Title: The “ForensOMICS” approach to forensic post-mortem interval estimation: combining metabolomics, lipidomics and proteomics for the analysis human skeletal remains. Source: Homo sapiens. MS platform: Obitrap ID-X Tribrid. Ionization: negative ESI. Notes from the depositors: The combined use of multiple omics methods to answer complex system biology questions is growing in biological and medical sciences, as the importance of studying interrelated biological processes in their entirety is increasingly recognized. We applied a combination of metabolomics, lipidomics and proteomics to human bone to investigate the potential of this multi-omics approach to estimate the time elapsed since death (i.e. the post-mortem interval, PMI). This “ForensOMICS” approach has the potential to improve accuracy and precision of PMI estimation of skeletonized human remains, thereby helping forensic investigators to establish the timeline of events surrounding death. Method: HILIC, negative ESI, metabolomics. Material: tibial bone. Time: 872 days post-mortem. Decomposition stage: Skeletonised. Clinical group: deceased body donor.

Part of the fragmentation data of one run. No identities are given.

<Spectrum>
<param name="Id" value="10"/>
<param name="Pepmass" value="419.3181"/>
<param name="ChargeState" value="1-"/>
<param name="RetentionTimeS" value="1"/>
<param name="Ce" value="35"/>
<masses>72.922 72.946 89.024 131.094 256.908 278.795 301.200 357.282 364.028 375.273 387.827</masses>
<heights>19 16 100 18 22 21 19 59 22 24 19</heights>
</Spectrum>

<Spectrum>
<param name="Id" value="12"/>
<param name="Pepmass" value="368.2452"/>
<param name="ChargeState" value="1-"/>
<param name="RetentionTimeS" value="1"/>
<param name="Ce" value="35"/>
<masses>224.076 237.973 296.097 324.092</masses>
<heights>66 18 50 100</heights>
</Spectrum>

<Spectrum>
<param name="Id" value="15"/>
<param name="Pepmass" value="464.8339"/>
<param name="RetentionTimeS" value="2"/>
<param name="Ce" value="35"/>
<masses>126.146 128.141 166.104 235.959 260.872 301.913 328.859 377.741 396.848</masses>
<heights>14 12 13 13 100 13 51 15 23</heights>
</Spectrum>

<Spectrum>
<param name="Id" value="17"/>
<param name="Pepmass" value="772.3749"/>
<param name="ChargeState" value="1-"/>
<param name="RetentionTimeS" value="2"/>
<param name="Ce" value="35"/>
<masses>97.002 99.893 100.933 121.925 155.152 158.974 165.032 217.004 283.225 329.143 387.760 423.256 462.285 674.543 726.477</masses>
<heights>32 37 94 41 48 100 51 50 58 67 56 62 76 68 75</heights>
</Spectrum>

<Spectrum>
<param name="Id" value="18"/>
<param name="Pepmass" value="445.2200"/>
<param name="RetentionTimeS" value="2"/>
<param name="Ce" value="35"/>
<masses>68.995 104.953 112.985 142.034 268.114 317.753</masses>
<heights>26 6 100 5 5 6</heights>
</Spectrum>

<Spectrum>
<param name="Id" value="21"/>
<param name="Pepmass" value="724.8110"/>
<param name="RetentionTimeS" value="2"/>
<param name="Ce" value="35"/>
<masses>102.139 112.986 175.026 231.283 246.989 248.900 275.982 304.157 307.230 316.888 351.829 360.433 384.875 557.496 669.176</masses>
<heights>45 83 49 44 53 100 52 54 57 99 48 59 68 55 58</heights>
</Spectrum>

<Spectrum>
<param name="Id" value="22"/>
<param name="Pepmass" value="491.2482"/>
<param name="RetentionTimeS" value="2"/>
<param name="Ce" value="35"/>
<masses>89.028 97.917 100.112 100.933 115.920 126.974 127.149 136.910 158.975 212.271 223.227</masses>
<heights>7 7 8 100 57 8 8 8 92 8 8</heights>
</Spectrum>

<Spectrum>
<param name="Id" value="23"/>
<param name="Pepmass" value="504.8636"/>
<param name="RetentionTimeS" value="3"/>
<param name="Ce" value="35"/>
<masses>78.062 100.069 164.927 170.974 174.955 183.068 278.290</masses>
<heights>52 55 100 48 62 46 53</heights>
</Spectrum>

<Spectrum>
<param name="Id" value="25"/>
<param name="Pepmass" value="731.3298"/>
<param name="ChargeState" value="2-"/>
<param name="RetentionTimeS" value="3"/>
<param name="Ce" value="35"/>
<masses>141.860 157.374 173.405 188.545 217.532 226.701 254.916 272.305 306.919 322.903 335.417 429.768 458.877 511.322 526.864 896.398 962.590 983.077</masses>
<heights>7 8 100 8 7 8 14 10 8 14 9 9 16 10 9 9 8 10</heights>
</Spectrum>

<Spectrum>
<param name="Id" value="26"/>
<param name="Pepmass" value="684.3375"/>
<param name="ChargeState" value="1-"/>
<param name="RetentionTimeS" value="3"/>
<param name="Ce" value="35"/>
<masses>88.987 103.943 107.848 112.985 123.034 232.086 238.100 335.195 432.499 444.266 524.713 546.199</masses>
<heights>38 40 42 100 36 41 41 37 38 39 38 45</heights>
</Spectrum>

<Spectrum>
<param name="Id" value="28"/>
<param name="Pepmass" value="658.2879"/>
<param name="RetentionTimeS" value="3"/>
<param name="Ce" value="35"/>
<masses>100.933 102.019 146.968 158.975 174.066 184.792 202.023 203.880 280.212 375.237 398.004 462.288 480.296 600.221 612.392</masses>
<heights>9 7 7 9 7 7 10 7 7 17 7 8 100 10 56</heights>
</Spectrum>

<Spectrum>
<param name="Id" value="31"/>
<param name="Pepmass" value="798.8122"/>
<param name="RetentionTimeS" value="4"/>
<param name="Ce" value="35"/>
<masses>122.872 142.106 171.905 213.108 467.899 469.480</masses>
<heights>84 78 87 91 100 99</heights>
</Spectrum>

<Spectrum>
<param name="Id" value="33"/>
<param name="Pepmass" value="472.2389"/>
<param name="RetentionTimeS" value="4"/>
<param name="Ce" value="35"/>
<masses>70.991 137.123 215.144 385.693 411.956</masses>
<heights>93 88 90 100 92</heights>
</Spectrum>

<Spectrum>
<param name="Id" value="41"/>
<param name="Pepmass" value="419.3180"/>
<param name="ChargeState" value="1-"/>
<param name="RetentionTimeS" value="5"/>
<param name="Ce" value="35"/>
<masses>89.024 104.098 148.817 148.956 161.934 177.220 277.814 284.931 357.282 375.273</masses>
<heights>100 18 22 25 19 21 24 29 32 23</heights>
</Spectrum>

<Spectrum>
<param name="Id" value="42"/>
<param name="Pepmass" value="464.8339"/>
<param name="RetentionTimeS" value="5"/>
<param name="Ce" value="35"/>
<masses>85.026 106.973 189.908 243.979 244.886 260.872 328.859 396.846 401.026 433.855</masses>
<heights>12 15 14 13 13 100 47 17 13 14</heights>
</Spectrum>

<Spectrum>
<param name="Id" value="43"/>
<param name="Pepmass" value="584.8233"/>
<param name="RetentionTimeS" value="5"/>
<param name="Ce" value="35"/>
<masses>77.955 110.889 125.122 177.048 208.257 224.123 244.887 253.114 255.851 370.756 486.350</masses>
<heights>36 40 34 38 33 33 100 36 39 44 37</heights>
</Spectrum>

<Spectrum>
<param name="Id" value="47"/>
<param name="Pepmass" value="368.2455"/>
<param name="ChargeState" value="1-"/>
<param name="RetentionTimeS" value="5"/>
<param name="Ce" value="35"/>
<masses>121.061 199.044 224.077 232.807 268.067 296.097 318.827 324.092 324.148</masses>
<heights>19 37 42 21 18 53 23 100 19</heights>
</Spectrum>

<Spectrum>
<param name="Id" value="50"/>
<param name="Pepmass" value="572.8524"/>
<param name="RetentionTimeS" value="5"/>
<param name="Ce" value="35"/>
<masses>162.173 164.927 174.955 263.942 268.148 409.142 415.775 526.338</masses>
<heights>51 54 100 44 43 47 47 48</heights>
</Spectrum>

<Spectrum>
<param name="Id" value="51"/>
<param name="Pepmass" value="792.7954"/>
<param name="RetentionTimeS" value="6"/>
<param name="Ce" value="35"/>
<masses>94.938 102.996 111.086 152.027 157.873 183.179 192.933 203.935 212.887 215.787 248.899 290.134 306.189 465.350 666.182</masses>
<heights>25 35 36 38 39 42 52 44 46 56 100 53 59 56 50</heights>
</Spectrum>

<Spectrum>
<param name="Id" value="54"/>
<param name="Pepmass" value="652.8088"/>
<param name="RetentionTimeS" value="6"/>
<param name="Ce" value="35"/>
<masses>208.052 208.066 397.438 398.862 438.912 453.732 466.685</masses>
<heights>91 96 97 100 88 89 88</heights>
</Spectrum>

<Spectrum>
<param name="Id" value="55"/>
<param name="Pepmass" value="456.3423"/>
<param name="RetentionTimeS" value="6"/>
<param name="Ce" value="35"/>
<masses>78.034 135.113 141.917 151.200 194.082 260.269 317.936 392.235 410.246</masses>
<heights>37 31 36 29 41 39 35 100 94</heights>
</Spectrum>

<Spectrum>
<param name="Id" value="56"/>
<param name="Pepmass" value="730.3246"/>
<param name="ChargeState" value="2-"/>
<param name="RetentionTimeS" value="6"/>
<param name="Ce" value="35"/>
<masses>125.542 147.280 147.289 147.307 147.317 147.327 147.335 156.128 173.404 209.065 373.979 540.510 552.337 594.379 684.430 855.877 1041.921 1113.278</masses>
<heights>15 17 22 51 42 29 17 15 100 16 16 19 26 23 45 18 18 17</heights>
</Spectrum>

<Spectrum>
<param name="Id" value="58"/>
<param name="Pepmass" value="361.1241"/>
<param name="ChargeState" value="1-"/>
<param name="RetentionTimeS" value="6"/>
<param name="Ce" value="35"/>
<masses>61.988 119.326 121.555 130.344 130.623 131.378 173.407 173.698 187.032 239.984</masses>
<heights>100 5 5 5 5 5 77 7 5 5</heights>
</Spectrum>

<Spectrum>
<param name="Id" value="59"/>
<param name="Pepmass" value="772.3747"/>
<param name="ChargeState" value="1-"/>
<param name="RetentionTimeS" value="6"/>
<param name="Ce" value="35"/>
<masses>94.961 95.064 100.933 106.949 115.920 154.127 158.975 195.802 220.765 371.760 459.331 464.075 571.532 594.382 670.385 683.580 718.877</masses>
<heights>31 29 87 31 48 43 100 49 51 55 60 55 58 80 54 56 53</heights>
</Spectrum>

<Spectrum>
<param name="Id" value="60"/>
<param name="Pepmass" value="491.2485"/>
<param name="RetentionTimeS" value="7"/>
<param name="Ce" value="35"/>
<masses>74.875 100.933 115.920 140.909 142.894 158.975 177.064 189.971 243.837 388.962 445.352</masses>
<heights>7 100 51 7 8 80 8 7 9 8 12</heights>
</Spectrum>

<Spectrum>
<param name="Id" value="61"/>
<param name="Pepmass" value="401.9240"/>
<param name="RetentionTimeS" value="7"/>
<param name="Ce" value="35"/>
<masses>129.975 247.920 257.106 331.056</masses>
<heights>100 26 33 24</heights>
</Spectrum>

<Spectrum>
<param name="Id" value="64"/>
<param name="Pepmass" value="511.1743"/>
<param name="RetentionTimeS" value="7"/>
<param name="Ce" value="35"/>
<masses>73.016 102.956 125.116 238.931 333.072 373.720 465.169</masses>
<heights>17 44 18 44 100 20 58</heights>
</Spectrum>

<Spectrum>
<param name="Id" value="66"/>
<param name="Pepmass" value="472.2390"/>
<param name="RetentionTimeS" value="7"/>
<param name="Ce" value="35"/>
<masses>70.298 70.606 78.253 84.747 105.884 108.199 138.217 139.469 158.685 173.407 198.392 229.689 231.226 348.641 351.994 447.560</masses>
<heights>9 8 10 9 9 8 9 8 8 100 8 8 8 8 8 10</heights>
</Spectrum>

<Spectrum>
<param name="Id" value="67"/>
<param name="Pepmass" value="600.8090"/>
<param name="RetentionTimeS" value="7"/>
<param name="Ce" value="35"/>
<masses>107.067 133.036 170.900 174.095 182.056 219.165 260.872 266.141 328.859 368.374 384.243 396.788 396.847 416.741 534.544 591.545</masses>
<heights>40 31 29 33 34 33 100 37 75 33 34 32 69 35 34 42</heights>
</Spectrum>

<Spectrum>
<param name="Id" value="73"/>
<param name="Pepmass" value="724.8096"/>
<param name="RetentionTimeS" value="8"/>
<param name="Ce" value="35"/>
<masses>112.986 136.064 222.252 248.900 310.709 316.888 330.674 355.791 384.875 452.863 520.852 569.494</masses>
<heights>38 38 39 100 37 49 39 39 55 62 59 46</heights>
</Spectrum>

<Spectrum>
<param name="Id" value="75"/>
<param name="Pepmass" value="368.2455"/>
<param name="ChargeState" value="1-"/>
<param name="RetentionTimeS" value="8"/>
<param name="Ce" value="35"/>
<masses>62.025 119.911 145.966 183.049 221.272 224.076 268.066 296.097 324.092 325.020</masses>
<heights>16 18 16 23 19 68 22 42 100 17</heights>
</Spectrum>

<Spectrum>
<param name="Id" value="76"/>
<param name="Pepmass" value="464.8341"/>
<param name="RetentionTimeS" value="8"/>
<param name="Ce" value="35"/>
<masses>118.036 155.056 247.093 254.789 260.872 260.968 328.860 344.769 382.183 396.847 457.126</masses>
<heights>14 12 16 13 100 14 73 14 14 26 15</heights>
</Spectrum>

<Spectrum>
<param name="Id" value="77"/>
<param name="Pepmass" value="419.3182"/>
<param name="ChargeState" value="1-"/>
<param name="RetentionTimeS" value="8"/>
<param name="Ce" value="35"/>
<masses>89.024 120.950 137.941 138.095 148.956 208.018 357.281 375.274</masses>
<heights>100 16 17 18 28 17 40 28</heights>
</Spectrum>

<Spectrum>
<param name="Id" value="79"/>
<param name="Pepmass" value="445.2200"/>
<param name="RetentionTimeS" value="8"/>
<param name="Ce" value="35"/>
<masses>68.995 112.985 355.022 370.754 409.070 425.313</masses>
<heights>31 100 6 4 4 4</heights>
</Spectrum>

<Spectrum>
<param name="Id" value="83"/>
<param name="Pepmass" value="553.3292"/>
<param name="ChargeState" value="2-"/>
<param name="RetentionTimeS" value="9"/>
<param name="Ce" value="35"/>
<masses>104.834 115.144 116.228 118.093 125.081 125.535 134.912 158.975 160.361 173.406 180.013 242.610 258.236 325.638</masses>
<heights>5 7 7 7 7 7 7 21 7 100 8 10 11 10</heights>
</Spectrum>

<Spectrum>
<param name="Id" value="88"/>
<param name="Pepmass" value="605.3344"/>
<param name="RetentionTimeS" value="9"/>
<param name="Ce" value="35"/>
<masses>85.935 99.967 100.933 110.992 112.985 158.975 171.090 216.092</masses>
<heights>30 26 100 28 35 88 27 27</heights>
</Spectrum>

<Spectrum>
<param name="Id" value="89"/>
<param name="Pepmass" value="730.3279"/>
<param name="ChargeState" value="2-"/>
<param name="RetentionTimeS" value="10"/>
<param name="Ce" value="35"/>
<masses>147.265 147.300 147.309 147.318 147.328 152.396 173.404 178.424 301.050 303.016 349.576 367.548 422.524 469.279 552.334 594.380 616.573 927.273</masses>
<heights>15 20 53 35 22 17 100 16 20 15 15 16 18 19 36 39 17 22</heights>
</Spectrum>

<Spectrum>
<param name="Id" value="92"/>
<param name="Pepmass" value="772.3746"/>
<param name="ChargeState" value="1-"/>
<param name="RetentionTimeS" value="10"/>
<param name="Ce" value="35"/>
<masses>85.894 88.962 100.933 107.139 116.942 158.975 174.147 228.902 308.263 503.164 594.384</masses>
<heights>29 25 41 29 38 54 45 47 53 55 100</heights>
</Spectrum>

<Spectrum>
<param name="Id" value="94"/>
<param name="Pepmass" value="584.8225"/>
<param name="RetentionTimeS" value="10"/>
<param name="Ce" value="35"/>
<masses>81.009 89.002 93.959 133.110 146.072 244.887 254.916 312.873 348.139 528.172 533.638</masses>
<heights>37 33 41 45 32 100 46 60 35 39 45</heights>
</Spectrum>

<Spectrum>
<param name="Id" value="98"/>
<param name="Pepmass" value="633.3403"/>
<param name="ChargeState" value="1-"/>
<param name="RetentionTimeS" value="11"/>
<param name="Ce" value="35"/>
<masses>79.187 169.813 173.403 173.412 174.685 309.108</masses>
<heights>15 14 100 30 15 13</heights>
</Spectrum>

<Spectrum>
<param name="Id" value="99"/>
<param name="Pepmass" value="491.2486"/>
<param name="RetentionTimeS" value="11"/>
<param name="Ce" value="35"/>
<masses>71.105 71.999 100.933 115.920 133.093 158.975 179.998 197.783 239.217 247.276 251.933</masses>
<heights>8 8 96 45 9 100 8 8 9 8 8</heights>
</Spectrum>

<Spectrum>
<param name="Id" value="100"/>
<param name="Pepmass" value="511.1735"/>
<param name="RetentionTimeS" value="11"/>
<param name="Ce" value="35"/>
<masses>102.899 102.956 112.985 113.048 124.030 153.134 173.894 217.227 238.869 238.931 248.927 333.071 373.935 374.847 404.678 465.168</masses>
<heights>20 63 23 20 21 22 20 28 32 30 22 100 24 25 21 71</heights>
</Spectrum>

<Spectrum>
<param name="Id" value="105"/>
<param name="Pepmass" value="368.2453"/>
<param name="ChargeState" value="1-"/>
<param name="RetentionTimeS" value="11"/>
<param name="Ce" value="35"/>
<masses>112.913 199.044 216.274 224.076 268.065 296.097 324.092</masses>
<heights>17 25 16 47 18 60 100</heights>
</Spectrum>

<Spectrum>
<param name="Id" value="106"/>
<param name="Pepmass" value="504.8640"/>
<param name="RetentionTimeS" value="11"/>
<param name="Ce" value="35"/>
<masses>73.821 79.496 89.159 108.019 113.688 128.272 133.187 145.609 147.291 147.300 147.309 147.318 147.328 147.337 164.926 173.402 173.412 300.901</masses>
<heights>22 24 27 22 22 22 23 21 26 46 100 40 32 35 37 96 77 22</heights>
</Spectrum>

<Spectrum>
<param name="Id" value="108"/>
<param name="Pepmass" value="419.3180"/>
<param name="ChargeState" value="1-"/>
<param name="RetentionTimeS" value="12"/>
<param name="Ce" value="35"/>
<masses>88.120 89.024 124.163 153.834 173.839 176.948 183.964 198.047 256.111 357.283</masses>
<heights>21 100 22 19 20 20 21 22 22 32</heights>
</Spectrum>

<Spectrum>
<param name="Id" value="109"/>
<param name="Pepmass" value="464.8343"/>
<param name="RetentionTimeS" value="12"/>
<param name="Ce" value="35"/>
<masses>86.953 125.106 134.010 146.824 164.179 260.872 328.859 385.060 396.846 416.455 419.096</masses>
<heights>15 15 14 17 16 100 49 17 27 17 18</heights>
</Spectrum>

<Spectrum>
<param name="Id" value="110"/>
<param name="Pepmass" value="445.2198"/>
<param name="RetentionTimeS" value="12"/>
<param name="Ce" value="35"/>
<masses>67.055 68.995 70.966 71.967 78.947 96.921 102.009 104.953 112.985 294.794 318.098</masses>
<heights>8 32 6 6 6 6 6 15 100 6 6</heights>
</Spectrum>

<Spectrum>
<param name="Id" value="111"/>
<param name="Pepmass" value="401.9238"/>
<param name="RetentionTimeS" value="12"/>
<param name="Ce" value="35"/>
<masses>67.372 67.723 70.695 93.511 129.975 143.981 173.404 180.637 265.889</masses>
<heights>13 12 11 14 38 13 100 13 15</heights>
</Spectrum>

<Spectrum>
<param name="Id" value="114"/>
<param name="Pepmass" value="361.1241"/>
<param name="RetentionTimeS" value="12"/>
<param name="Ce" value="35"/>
<masses>61.761 61.988 62.585 83.776 95.188 123.071 124.129 125.769 141.570 164.236 166.683 168.271 173.405 243.463</masses>
<heights>5 100 4 5 5 5 5 4 5 5 4 5 38 5</heights>
</Spectrum>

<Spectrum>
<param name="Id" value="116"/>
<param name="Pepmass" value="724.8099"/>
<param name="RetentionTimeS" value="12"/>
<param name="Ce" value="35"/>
<masses>179.863 248.900 285.213 316.887 331.236 358.320 382.012 384.814 384.874 438.967 452.862 616.016</masses>
<heights>46 72 59 100 51 49 51 60 66 67 69 53</heights>
</Spectrum>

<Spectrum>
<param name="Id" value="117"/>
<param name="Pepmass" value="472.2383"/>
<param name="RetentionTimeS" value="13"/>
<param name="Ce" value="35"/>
<masses>72.037 89.088 124.135 127.886 242.130 275.814 423.376</masses>
<heights>82 98 80 96 84 100 96</heights>
</Spectrum>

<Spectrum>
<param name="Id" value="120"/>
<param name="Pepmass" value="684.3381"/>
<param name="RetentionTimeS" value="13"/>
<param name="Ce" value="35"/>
<masses>112.985 198.103 241.270 249.305 260.872 297.319 556.757 601.442</masses>
<heights>100 50 47 56 51 48 55 52</heights>
</Spectrum>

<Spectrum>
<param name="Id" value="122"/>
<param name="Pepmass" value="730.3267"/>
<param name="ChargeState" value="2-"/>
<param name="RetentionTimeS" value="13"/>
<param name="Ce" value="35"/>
<masses>147.293 147.302 147.312 147.322 147.331 152.609 158.975 167.677 173.410 213.035 256.485 298.383 353.646 462.287 552.334 684.431 691.731 904.617</masses>
<heights>24 23 70 25 24 20 28 16 100 16 17 18 19 27 32 50 19 24</heights>
</Spectrum>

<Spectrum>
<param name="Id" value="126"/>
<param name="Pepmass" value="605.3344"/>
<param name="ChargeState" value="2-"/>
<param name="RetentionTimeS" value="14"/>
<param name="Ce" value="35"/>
<masses>112.985 115.920 118.962 158.975 160.106 160.249 173.406 204.462 391.398 440.634 455.120 783.706 835.892</masses>
<heights>7 14 7 29 8 8 100 8 10 9 11 11 10</heights>
</Spectrum>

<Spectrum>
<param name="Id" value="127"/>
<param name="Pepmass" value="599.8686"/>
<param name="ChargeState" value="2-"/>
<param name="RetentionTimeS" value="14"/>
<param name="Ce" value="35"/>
<masses>147.287 147.296 147.305 147.316 147.325 173.403 173.412 194.761 266.096 332.670 368.571 388.703 416.624 516.415 734.306 754.486 992.101 1018.083</masses>
<heights>16 21 44 67 24 100 36 16 16 18 19 18 19 19 23 20 20 20</heights>
</Spectrum>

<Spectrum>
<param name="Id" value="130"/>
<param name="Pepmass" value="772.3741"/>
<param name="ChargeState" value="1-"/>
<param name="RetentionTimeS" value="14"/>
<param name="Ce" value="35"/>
<masses>100.933 113.852 115.920 119.889 121.959 125.998 139.882 158.974 181.187 224.170 224.841 231.289 260.209 313.022 464.274 545.305 594.384 659.761</masses>
<heights>100 36 45 39 38 40 41 82 49 53 60 51 64 56 63 63 71 64</heights>
</Spectrum>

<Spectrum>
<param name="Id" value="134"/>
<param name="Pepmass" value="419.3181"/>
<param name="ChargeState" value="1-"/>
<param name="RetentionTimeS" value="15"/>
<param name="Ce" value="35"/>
<masses>85.046 89.024 148.956 177.947 196.831 212.816 215.962 357.280</masses>
<heights>20 100 31 18 18 18 23 21</heights>
</Spectrum>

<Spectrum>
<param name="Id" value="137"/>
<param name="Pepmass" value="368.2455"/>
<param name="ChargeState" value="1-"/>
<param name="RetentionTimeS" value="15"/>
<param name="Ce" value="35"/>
<masses>69.101 72.899 167.155 199.044 202.217 224.076 296.096 324.092</masses>
<heights>18 19 20 39 16 60 42 100</heights>
</Spectrum>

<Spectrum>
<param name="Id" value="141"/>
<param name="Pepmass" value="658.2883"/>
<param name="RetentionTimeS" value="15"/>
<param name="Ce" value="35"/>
<masses>100.933 109.985 148.181 158.975 187.833 323.753 362.215 366.032 375.238 387.733 480.296 594.650 612.393</masses>
<heights>10 6 6 10 7 6 7 5 14 6 100 8 63</heights>
</Spectrum>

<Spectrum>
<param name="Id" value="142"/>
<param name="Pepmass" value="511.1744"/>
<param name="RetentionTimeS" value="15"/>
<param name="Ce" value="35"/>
<masses>102.956 108.080 238.931 306.918 315.062 333.071 364.727 396.855 465.169 465.524 499.956</masses>
<heights>51 16 21 29 22 100 17 23 55 20 18</heights>
</Spectrum>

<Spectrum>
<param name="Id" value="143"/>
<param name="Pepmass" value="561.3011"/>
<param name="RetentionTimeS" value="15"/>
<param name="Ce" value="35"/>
<masses>74.956 112.985 125.095 235.295 311.936 388.439 556.872</masses>
<heights>83 97 74 100 73 73 92</heights>
</Spectrum>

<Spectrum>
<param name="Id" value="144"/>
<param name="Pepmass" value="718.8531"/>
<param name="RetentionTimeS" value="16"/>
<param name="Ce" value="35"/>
<masses>96.104 162.112 174.956 242.944 310.870 511.154 672.363</masses>
<heights>33 38 100 43 42 36 41</heights>
</Spectrum>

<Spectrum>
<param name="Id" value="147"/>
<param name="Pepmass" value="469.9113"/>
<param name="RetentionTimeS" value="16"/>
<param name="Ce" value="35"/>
<masses>129.975 188.964 256.122 270.232 369.172</masses>
<heights>100 36 43 36 38</heights>
</Spectrum>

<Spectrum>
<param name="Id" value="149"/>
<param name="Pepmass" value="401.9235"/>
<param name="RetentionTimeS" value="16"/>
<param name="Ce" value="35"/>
<masses>129.975 137.101 315.680 395.053</masses>
<heights>100 34 36 34</heights>
</Spectrum>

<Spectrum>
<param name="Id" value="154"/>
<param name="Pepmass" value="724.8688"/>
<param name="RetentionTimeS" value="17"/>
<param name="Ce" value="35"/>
<masses>243.231 248.900 384.876 393.177 403.813 452.864</masses>
<heights>43 100 83 52 44 84</heights>
</Spectrum>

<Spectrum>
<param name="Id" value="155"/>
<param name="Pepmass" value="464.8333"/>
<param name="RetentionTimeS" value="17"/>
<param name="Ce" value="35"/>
<masses>260.872 260.969 298.116 315.324 328.859 396.847 439.419</masses>
<heights>100 19 12 13 38 15 14</heights>
</Spectrum>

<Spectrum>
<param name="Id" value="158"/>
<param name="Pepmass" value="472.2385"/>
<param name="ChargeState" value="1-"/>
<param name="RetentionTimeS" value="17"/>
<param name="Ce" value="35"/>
<masses>105.011 220.131 312.844 383.348 435.393 468.725</masses>
<heights>71 79 77 82 100 99</heights>
</Spectrum>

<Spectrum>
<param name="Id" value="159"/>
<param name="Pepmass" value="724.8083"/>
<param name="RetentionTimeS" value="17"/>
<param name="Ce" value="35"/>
<masses>112.986 133.927 154.013 202.836 248.901 316.888 417.203 441.878 493.930 699.341</masses>
<heights>64 36 43 36 100 59 34 38 38 46</heights>
</Spectrum>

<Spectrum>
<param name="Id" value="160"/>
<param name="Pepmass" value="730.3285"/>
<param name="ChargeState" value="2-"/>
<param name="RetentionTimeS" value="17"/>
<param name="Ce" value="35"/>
<masses>144.710 147.297 147.305 147.315 147.324 147.333 158.975 173.406 193.684 223.627 313.972 343.745 462.285 552.335 594.383 684.430 884.217 939.818</masses>
<heights>12 20 29 49 21 16 37 100 13 14 13 14 20 21 35 44 14 14</heights>
</Spectrum>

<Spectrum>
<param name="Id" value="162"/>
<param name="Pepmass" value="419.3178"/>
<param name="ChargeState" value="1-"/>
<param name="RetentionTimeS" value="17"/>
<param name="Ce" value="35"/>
<masses>89.024 115.979 124.003 134.051 148.957 173.089 247.935 248.216 284.931 285.222 327.393 331.099 346.387 357.281</masses>
<heights>100 24 22 24 46 25 21 21 28 21 20 27 22 46</heights>
</Spectrum>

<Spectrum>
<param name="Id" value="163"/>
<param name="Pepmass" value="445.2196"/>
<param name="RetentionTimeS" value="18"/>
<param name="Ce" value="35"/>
<masses>68.995 84.880 96.923 104.953 112.985 189.893 221.261 276.275 337.834</masses>
<heights>35 6 5 11 100 6 5 5 5</heights>
</Spectrum>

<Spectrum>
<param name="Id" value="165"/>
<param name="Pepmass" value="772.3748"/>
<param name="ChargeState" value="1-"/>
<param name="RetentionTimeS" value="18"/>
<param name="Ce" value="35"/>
<masses>93.056 93.113 99.063 100.933 115.920 155.051 158.975 427.242 489.736 511.819 608.022</masses>
<heights>20 20 22 71 71 34 100 57 54 51 50</heights>
</Spectrum>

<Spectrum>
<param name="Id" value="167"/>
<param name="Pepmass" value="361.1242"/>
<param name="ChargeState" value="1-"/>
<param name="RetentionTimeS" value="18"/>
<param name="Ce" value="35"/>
<masses>61.988 66.314 74.258 76.444 82.000 84.884 146.354 152.772 154.534 166.609 173.401 173.410 176.562 184.617 217.383</masses>
<heights>100 6 6 6 5 5 6 5 5 5 13 34 6 7 5</heights>
</Spectrum>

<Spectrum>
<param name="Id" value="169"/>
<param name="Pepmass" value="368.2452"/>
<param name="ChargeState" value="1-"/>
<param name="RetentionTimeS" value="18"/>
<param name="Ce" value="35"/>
<masses>108.018 108.884 132.073 136.834 156.998 183.050 199.045 224.076 262.925 268.066 296.097 324.092</masses>
<heights>32 33 31 30 51 35 68 79 31 70 72 100</heights>
</Spectrum>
